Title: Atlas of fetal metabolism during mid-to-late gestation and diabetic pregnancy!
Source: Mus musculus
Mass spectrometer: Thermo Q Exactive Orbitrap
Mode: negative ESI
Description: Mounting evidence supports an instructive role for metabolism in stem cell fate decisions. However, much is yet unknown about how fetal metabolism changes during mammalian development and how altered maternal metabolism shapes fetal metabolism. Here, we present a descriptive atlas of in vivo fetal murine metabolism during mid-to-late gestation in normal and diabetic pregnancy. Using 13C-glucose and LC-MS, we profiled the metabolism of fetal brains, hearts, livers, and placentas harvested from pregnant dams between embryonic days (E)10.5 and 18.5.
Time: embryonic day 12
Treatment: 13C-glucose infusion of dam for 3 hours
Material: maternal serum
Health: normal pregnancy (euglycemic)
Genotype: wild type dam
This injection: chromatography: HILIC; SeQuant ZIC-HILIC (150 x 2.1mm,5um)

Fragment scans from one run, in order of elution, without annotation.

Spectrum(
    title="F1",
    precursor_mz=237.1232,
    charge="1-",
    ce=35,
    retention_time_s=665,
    peak_list=[(54.0621, 2), (60.9231, 2), (78.9574, 4), (131.0810, 3), (140.8758, 2), (166.0528, 13), (171.1223, 2), (193.1331, 19), (218.9086, 4), (237.1233, 100)]
)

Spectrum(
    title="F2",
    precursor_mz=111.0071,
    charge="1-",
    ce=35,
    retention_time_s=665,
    peak_list=[(67.0175, 46), (98.1288, 21), (111.0075, 100)]
)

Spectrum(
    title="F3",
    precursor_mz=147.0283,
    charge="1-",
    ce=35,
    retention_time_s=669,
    peak_list=[(85.0279, 73), (87.0072, 66), (147.0278, 100)]
)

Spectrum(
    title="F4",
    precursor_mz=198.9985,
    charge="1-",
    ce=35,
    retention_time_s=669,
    peak_list=[(58.9923, 21), (68.9942, 28), (78.9573, 3), (128.9952, 100), (146.9859, 17), (159.1124, 3), (176.9399, 2)]
)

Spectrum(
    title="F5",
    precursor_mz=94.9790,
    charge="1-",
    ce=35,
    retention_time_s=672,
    peak_list=[(76.9684, 100), (94.9790, 65)]
)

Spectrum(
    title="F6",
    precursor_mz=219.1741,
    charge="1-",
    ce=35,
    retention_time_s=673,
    peak_list=[(200.9000, 1), (219.1742, 100)]
)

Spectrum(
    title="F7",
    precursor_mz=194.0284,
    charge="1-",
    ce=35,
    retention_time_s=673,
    peak_list=[(78.9573, 11), (87.0346, 27), (88.0105, 17), (88.0380, 11), (89.0140, 18), (90.0172, 8), (96.9586, 6), (96.9680, 44), (113.0139, 43), (114.0173, 100), (132.0275, 7), (176.0169, 9), (176.9276, 18), (194.0283, 6)]
)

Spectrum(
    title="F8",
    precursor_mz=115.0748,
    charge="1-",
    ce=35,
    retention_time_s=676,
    peak_list=[(68.9942, 19), (71.0122, 100), (71.0485, 30), (74.9921, 12), (115.0748, 73)]
)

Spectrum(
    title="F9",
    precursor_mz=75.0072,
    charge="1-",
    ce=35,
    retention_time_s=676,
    peak_list=[(51.2347, 3), (56.5929, 2), (57.5822, 3), (58.8164, 3), (72.9918, 4), (73.0281, 4), (75.0072, 100)]
)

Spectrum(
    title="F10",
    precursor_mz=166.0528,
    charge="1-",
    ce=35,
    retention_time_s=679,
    peak_list=[(60.9914, 2), (68.9942, 15), (79.9558, 35), (80.9636, 4), (122.0312, 1), (122.9660, 3), (140.9762, 2), (166.0527, 100)]
)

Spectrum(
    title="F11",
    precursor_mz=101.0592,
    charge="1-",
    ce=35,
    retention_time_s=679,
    peak_list=[(56.9943, 100), (60.9916, 63), (99.0411, 4), (101.0592, 80)]
)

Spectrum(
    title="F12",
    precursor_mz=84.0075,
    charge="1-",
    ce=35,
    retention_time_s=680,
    peak_list=[(78.2443, 100)]
)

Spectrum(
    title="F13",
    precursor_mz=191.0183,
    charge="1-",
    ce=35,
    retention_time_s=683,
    peak_list=[(57.0330, 3), (85.0279, 31), (86.0313, 2), (87.0072, 42), (88.0105, 3), (111.0072, 100), (112.0106, 10), (117.0180, 2), (129.0177, 6), (173.0075, 2), (191.0183, 7)]
)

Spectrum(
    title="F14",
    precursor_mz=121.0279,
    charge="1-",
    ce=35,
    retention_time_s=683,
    peak_list=[(82.9964, 7), (93.0328, 14), (94.9913, 67), (103.0128, 7), (119.0485, 7), (121.0279, 100)]
)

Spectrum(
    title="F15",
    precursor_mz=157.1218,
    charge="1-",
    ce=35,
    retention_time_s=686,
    peak_list=[(74.9921, 10), (78.9572, 3), (90.9697, 100), (113.0595, 4), (134.9716, 3), (157.1218, 79)]
)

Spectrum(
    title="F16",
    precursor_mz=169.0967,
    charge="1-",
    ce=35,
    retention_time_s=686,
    peak_list=[(52.0244, 10), (125.0955, 20), (133.9651, 11), (169.0969, 100)]
)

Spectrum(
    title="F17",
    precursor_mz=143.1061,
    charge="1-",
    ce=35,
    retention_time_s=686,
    peak_list=[(68.9902, 6), (76.9898, 31), (78.9986, 10), (83.0483, 7), (115.0083, 6), (143.1063, 100)]
)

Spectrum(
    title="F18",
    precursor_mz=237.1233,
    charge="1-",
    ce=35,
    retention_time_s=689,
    peak_list=[(59.0123, 2), (61.0279, 2), (78.9574, 4), (166.0522, 11), (193.1326, 14), (218.9110, 5), (237.1232, 100)]
)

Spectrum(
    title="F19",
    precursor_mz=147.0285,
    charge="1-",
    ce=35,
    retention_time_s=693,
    peak_list=[(63.9582, 40), (72.9125, 39), (85.0280, 42), (87.0073, 56), (92.0922, 39), (97.9764, 41), (147.0281, 100)]
)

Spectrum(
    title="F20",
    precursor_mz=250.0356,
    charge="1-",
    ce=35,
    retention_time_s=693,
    peak_list=[(93.0329, 5), (129.9756, 3), (137.0228, 3), (166.0527, 100), (228.9236, 3)]
)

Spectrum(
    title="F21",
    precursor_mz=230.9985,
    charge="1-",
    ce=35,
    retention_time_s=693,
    peak_list=[(67.7737, 16), (78.6209, 13), (84.8438, 15), (113.6110, 17), (117.9046, 17), (119.5317, 15), (126.9869, 100), (179.8140, 17)]
)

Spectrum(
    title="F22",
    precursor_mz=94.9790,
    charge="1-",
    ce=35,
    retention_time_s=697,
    peak_list=[(76.9684, 100), (94.9790, 65)]
)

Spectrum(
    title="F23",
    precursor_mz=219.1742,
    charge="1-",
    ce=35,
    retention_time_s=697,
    peak_list=[(78.9573, 1), (219.1742, 100)]
)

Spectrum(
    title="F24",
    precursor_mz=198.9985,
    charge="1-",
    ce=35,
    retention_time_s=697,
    peak_list=[(58.9924, 19), (68.9942, 24), (78.9575, 3), (128.9952, 100), (146.9858, 12), (159.1127, 2), (176.9414, 4)]
)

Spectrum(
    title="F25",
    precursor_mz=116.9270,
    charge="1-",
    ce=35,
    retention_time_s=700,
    peak_list=[(59.0122, 2), (60.9916, 25), (71.0487, 1), (72.9682, 9), (73.0280, 13), (74.9920, 4), (90.9697, 2), (99.9242, 19), (116.9269, 100)]
)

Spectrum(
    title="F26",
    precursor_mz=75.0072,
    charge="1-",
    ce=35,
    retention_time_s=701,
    peak_list=[(51.7647, 3), (75.0071, 100)]
)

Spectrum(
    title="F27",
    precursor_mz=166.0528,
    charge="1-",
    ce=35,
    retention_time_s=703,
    peak_list=[(60.9915, 2), (68.9942, 14), (79.9557, 35), (80.9635, 2), (122.0312, 1), (122.9658, 5), (140.9763, 3), (166.0527, 100)]
)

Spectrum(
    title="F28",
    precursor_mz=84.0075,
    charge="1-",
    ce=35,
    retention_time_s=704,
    peak_list=[(54.2862, 90), (56.0221, 100)]
)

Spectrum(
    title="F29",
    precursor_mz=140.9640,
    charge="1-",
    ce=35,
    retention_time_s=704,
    peak_list=[(74.9922, 100), (75.9930, 5), (125.0925, 3), (140.9642, 3)]
)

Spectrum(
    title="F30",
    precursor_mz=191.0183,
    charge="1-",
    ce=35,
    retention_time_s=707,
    peak_list=[(57.0331, 3), (85.0279, 32), (86.0312, 3), (87.0071, 47), (88.0106, 4), (111.0072, 100), (112.0104, 11), (129.0178, 7), (191.0183, 6)]
)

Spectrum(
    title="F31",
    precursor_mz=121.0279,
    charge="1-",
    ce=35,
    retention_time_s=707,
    peak_list=[(93.0328, 24), (94.9913, 81), (101.9987, 7), (121.0277, 100)]
)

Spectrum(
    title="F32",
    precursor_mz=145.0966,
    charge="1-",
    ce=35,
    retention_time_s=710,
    peak_list=[(56.9943, 8), (60.9915, 1), (71.0487, 1), (73.0243, 1), (74.0230, 1), (83.0485, 2), (84.0750, 1), (100.9839, 2), (101.0591, 2), (102.0549, 1), (145.0966, 100)]
)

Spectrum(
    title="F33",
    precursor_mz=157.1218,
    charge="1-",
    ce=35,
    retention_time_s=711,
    peak_list=[(74.9921, 8), (78.9575, 3), (90.9698, 100), (113.0592, 9), (113.0952, 3), (116.9273, 3), (129.1418, 2), (138.9093, 3), (157.1219, 86)]
)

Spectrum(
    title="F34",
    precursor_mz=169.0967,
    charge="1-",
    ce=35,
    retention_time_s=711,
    peak_list=[(87.0069, 13), (125.0956, 21), (169.0970, 100)]
)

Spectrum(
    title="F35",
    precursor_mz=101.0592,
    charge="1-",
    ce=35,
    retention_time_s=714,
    peak_list=[(56.9943, 100), (60.9916, 60), (74.9922, 2), (99.0414, 3), (101.0591, 76)]
)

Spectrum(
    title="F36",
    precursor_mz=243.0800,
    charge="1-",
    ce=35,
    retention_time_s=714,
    peak_list=[(74.9922, 17), (78.9573, 17), (89.0399, 7), (96.9680, 45), (138.9881, 8), (145.0964, 100), (207.1861, 7), (243.0808, 13)]
)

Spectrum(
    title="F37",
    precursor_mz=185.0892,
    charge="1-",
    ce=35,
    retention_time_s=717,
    peak_list=[(57.9742, 2), (83.9927, 3), (114.9566, 100), (115.9598, 2), (122.9658, 5), (129.9980, 7), (140.0530, 3), (141.0651, 9), (143.0806, 3), (145.0966, 83), (146.0999, 3), (163.0475, 7), (181.0578, 26), (183.0608, 3)]
)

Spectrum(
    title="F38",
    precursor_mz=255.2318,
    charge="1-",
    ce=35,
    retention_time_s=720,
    peak_list=[(236.9021, 2), (255.2317, 100)]
)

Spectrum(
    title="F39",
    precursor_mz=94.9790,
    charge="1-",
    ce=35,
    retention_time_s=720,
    peak_list=[(76.9684, 100), (94.9790, 65)]
)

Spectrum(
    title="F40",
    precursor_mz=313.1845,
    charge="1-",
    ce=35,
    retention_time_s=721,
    peak_list=[(145.0966, 100)]
)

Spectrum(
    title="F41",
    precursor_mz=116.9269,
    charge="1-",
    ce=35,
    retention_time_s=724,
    peak_list=[(60.9916, 10), (72.9682, 3), (73.0279, 5), (74.9921, 2), (90.9511, 1), (99.9242, 19), (100.9248, 1), (111.9470, 1), (113.9652, 1), (116.9269, 100)]
)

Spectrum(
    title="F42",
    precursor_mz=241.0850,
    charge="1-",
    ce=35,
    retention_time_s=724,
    peak_list=[(114.9500, 3), (145.0966, 100), (199.8107, 2), (225.0242, 6), (226.1375, 3)]
)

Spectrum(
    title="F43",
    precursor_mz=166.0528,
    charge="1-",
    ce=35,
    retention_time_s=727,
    peak_list=[(68.9942, 16), (79.9557, 36), (80.9635, 3), (122.0312, 1), (122.9659, 3), (136.0514, 1), (140.9765, 2), (166.0527, 100)]
)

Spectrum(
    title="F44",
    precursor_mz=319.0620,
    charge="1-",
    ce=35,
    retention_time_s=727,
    peak_list=[(145.0967, 100), (154.9457, 22), (172.9563, 17)]
)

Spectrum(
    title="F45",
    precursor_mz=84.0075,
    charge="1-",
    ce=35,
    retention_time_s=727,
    peak_list=[(50.8848, 91), (59.3841, 100), (61.3104, 100), (67.3386, 96), (72.5284, 92)]
)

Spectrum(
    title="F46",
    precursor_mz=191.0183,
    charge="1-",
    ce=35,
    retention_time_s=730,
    peak_list=[(57.0331, 3), (85.0279, 29), (86.0312, 3), (87.0072, 49), (88.0106, 3), (111.0072, 100), (112.0106, 9), (129.0176, 7), (191.0180, 6)]
)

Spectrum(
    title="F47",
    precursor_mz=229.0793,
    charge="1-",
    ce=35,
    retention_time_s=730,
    peak_list=[(115.9096, 9), (131.9043, 6), (141.0656, 5), (143.0811, 3), (145.0498, 3), (145.0967, 100), (163.0471, 5), (165.0629, 5), (181.0580, 34), (185.0893, 28), (188.9366, 4), (199.0688, 9), (225.0475, 7), (229.0795, 5)]
)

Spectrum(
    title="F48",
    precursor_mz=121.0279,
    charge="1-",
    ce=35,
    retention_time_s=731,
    peak_list=[(93.0328, 41), (94.9916, 79), (121.0279, 100)]
)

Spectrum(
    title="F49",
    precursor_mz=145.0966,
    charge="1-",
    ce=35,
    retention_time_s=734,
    peak_list=[(56.9943, 1), (145.0966, 100)]
)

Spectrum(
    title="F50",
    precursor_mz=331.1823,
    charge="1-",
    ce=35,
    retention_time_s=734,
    peak_list=[(58.9120, 12), (84.8688, 12), (114.9788, 13), (125.9218, 12), (145.0967, 52), (185.0040, 25), (241.0663, 37), (258.0927, 100), (294.1295, 15), (312.1414, 96), (314.1569, 18), (331.1822, 76)]
)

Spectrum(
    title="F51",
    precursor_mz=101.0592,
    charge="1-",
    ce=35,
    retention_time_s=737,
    peak_list=[(56.9943, 100), (60.9916, 62), (99.0413, 5), (101.0591, 84)]
)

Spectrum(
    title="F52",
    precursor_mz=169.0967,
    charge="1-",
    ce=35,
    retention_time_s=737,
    peak_list=[(53.9515, 6), (83.0606, 8), (125.0956, 17), (169.0970, 100)]
)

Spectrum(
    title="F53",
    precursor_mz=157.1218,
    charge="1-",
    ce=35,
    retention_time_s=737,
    peak_list=[(54.9202, 2), (59.0122, 3), (73.9871, 3), (74.9921, 6), (90.9698, 75), (98.9702, 3), (100.9074, 3), (113.0593, 9), (157.1218, 100)]
)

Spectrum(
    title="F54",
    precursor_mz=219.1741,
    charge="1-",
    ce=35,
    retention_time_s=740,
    peak_list=[(99.9699, 1), (145.0967, 1), (145.9754, 1), (215.0336, 2), (219.1742, 100)]
)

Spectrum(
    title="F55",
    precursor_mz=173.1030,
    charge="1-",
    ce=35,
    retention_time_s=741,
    peak_list=[(131.0809, 100), (132.0847, 4), (154.9458, 16), (154.9584, 5), (155.9452, 2), (156.0763, 3), (173.1030, 5)]
)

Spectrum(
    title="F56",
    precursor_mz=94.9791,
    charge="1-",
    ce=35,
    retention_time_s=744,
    peak_list=[(76.9684, 100), (94.9790, 72)]
)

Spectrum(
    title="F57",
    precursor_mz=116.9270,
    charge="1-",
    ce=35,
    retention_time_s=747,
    peak_list=[(60.9916, 14), (71.0485, 1), (72.9682, 4), (73.0279, 8), (74.0258, 1), (74.9921, 4), (86.8735, 1), (86.9817, 1), (99.9241, 18), (116.9269, 100)]
)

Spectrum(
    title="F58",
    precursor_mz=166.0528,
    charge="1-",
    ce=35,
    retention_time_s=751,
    peak_list=[(68.9942, 16), (79.9558, 39), (80.9637, 3), (122.0313, 1), (122.9658, 3), (140.9763, 2), (166.0527, 100)]
)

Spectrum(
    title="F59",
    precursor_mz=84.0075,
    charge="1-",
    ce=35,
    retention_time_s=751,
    peak_list=[(58.9910, 86), (65.7439, 100)]
)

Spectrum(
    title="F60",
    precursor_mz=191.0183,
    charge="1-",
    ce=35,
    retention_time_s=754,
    peak_list=[(57.0331, 3), (85.0279, 30), (86.0313, 3), (87.0071, 49), (88.0107, 3), (111.0072, 100), (112.0104, 10), (129.0176, 7), (191.0182, 5)]
)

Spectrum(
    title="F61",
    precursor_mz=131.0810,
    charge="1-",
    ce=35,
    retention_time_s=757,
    peak_list=[(66.0198, 3), (74.1094, 2), (87.0437, 6), (117.8539, 2), (131.0809, 100)]
)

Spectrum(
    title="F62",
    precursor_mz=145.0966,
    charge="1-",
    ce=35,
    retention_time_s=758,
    peak_list=[(56.9943, 18), (60.9915, 3), (83.0487, 4), (100.9841, 4), (101.0593, 5), (102.0544, 2), (145.0966, 100)]
)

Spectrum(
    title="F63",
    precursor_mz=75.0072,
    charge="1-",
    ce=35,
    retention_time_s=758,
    peak_list=[(54.7760, 3), (56.2684, 3), (58.6957, 3), (69.3913, 4), (72.9916, 5), (73.0279, 5), (75.0072, 100)]
)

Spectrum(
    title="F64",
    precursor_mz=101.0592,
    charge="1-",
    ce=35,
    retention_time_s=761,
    peak_list=[(56.9943, 100), (60.9916, 56), (99.0409, 4), (101.0592, 80)]
)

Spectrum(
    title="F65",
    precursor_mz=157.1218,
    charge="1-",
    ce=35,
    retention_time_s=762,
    peak_list=[(51.0724, 2), (58.0870, 2), (74.9924, 10), (75.0501, 3), (90.9698, 93), (113.0597, 6), (157.1219, 100)]
)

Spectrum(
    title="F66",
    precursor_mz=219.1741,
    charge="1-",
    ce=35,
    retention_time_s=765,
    peak_list=[(219.0914, 1), (219.1309, 1), (219.1742, 100), (219.2694, 1)]
)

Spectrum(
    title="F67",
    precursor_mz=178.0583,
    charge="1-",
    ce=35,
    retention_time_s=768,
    peak_list=[(70.0638, 42), (87.0070, 100), (94.9915, 84), (134.9718, 75), (156.9190, 64)]
)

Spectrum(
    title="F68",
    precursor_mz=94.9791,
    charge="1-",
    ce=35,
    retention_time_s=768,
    peak_list=[(76.9684, 100), (94.9790, 72)]
)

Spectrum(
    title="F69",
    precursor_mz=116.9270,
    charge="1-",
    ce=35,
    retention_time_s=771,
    peak_list=[(59.0122, 1), (60.9915, 13), (71.0487, 1), (72.9681, 6), (73.0279, 9), (74.9919, 2), (99.9242, 18), (116.9269, 100)]
)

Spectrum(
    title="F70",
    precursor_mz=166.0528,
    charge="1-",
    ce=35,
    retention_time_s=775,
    peak_list=[(60.9915, 1), (68.9942, 15), (79.9557, 35), (80.9636, 3), (122.0316, 1), (122.9660, 5), (140.9766, 2), (166.0527, 100)]
)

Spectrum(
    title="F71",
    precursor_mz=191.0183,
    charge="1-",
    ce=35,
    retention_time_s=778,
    peak_list=[(57.0330, 4), (85.0279, 30), (86.0312, 3), (87.0072, 48), (88.0104, 3), (111.0072, 100), (112.0105, 8), (129.0176, 7), (191.0182, 7)]
)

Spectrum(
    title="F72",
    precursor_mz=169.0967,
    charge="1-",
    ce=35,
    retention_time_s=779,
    peak_list=[(71.0121, 11), (78.9573, 8), (82.1070, 11), (91.0608, 10), (111.9224, 9), (125.0957, 22), (169.0968, 100)]
)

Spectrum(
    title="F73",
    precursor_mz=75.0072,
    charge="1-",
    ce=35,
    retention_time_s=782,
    peak_list=[(51.7030, 3), (53.6710, 3), (63.5409, 3), (67.6150, 4), (73.0282, 4), (75.0071, 100)]
)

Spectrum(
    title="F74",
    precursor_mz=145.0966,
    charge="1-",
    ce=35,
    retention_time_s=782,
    peak_list=[(54.0455, 4), (56.9943, 58), (60.0555, 4), (60.9917, 10), (71.0486, 7), (83.0484, 12), (87.0564, 5), (100.9841, 11), (101.0593, 13), (102.0542, 7), (122.9042, 5), (141.9329, 6), (145.0966, 100)]
)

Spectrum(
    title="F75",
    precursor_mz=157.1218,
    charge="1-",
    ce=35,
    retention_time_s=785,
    peak_list=[(73.0274, 2), (74.9923, 10), (90.9698, 100), (113.0590, 6), (133.0166, 4), (134.9716, 2), (157.1219, 52)]
)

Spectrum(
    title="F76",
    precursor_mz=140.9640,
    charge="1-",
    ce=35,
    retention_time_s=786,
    peak_list=[(56.9941, 3), (74.9922, 100), (75.9930, 6), (97.0641, 3), (140.9640, 2)]
)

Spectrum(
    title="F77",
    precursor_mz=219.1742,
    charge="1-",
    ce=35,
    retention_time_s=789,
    peak_list=[(219.0861, 1), (219.1742, 100), (219.2193, 1), (219.2529, 1)]
)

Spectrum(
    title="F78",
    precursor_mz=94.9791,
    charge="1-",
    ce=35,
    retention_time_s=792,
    peak_list=[(76.9685, 100), (94.9790, 71)]
)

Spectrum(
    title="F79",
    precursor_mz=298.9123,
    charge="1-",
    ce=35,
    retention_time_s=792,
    peak_list=[(55.0821, 3), (85.9477, 3), (214.9125, 16), (232.9231, 12), (280.9021, 100), (298.9137, 16)]
)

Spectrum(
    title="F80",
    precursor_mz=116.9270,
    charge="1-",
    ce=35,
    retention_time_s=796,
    peak_list=[(51.8947, 1), (59.0123, 2), (60.9916, 22), (72.9681, 8), (73.0278, 10), (74.9922, 6), (99.0071, 2), (99.9241, 16), (113.8967, 1), (116.9269, 100)]
)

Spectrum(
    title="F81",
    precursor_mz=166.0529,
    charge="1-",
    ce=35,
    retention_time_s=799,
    peak_list=[(60.9915, 2), (68.9942, 13), (79.9557, 36), (80.9637, 3), (122.0311, 1), (122.9657, 5), (140.9768, 3), (166.0527, 100)]
)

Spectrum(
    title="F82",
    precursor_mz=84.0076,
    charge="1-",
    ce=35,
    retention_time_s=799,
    peak_list=[(52.4692, 99), (71.4547, 100), (78.8164, 86)]
)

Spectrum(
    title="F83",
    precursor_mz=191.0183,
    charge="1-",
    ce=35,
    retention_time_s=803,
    peak_list=[(57.0332, 3), (85.0279, 32), (86.0315, 3), (87.0072, 49), (88.0109, 4), (111.0072, 100), (112.0106, 11), (129.0174, 6), (164.9384, 3), (191.0190, 4)]
)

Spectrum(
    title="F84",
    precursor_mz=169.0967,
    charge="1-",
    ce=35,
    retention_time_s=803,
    peak_list=[(73.9335, 10), (83.9152, 9), (95.9534, 8), (125.0961, 27), (150.9372, 11), (169.0973, 100)]
)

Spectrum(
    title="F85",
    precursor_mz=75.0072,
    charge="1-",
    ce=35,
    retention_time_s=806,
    peak_list=[(53.1781, 3), (66.4013, 3), (72.9914, 5), (73.0275, 3), (75.0072, 100)]
)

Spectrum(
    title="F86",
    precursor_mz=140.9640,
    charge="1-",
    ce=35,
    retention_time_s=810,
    peak_list=[(74.9922, 100), (75.9929, 7), (140.9637, 3)]
)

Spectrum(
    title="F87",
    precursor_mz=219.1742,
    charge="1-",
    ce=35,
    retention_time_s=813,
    peak_list=[(78.9576, 1), (219.1742, 100)]
)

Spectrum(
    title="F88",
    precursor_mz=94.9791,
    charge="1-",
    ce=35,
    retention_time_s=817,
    peak_list=[(76.9684, 100), (94.9790, 70)]
)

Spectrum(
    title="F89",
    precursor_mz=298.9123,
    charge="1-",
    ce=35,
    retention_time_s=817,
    peak_list=[(59.9788, 3), (78.9574, 4), (82.0840, 3), (172.0912, 3), (214.9119, 19), (232.9239, 11), (280.9019, 100), (298.9127, 17)]
)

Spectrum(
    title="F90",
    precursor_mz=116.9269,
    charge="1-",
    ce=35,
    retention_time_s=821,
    peak_list=[(51.9022, 1), (59.0123, 3), (60.9916, 24), (72.9683, 9), (73.0279, 14), (74.9922, 6), (90.9696, 2), (96.0997, 1), (99.9241, 18), (116.9269, 100)]
)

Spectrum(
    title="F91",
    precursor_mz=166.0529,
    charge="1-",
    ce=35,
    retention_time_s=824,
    peak_list=[(60.9916, 2), (68.9942, 16), (79.9557, 38), (80.9636, 4), (122.0312, 1), (122.9658, 6), (140.9765, 3), (166.0527, 100)]
)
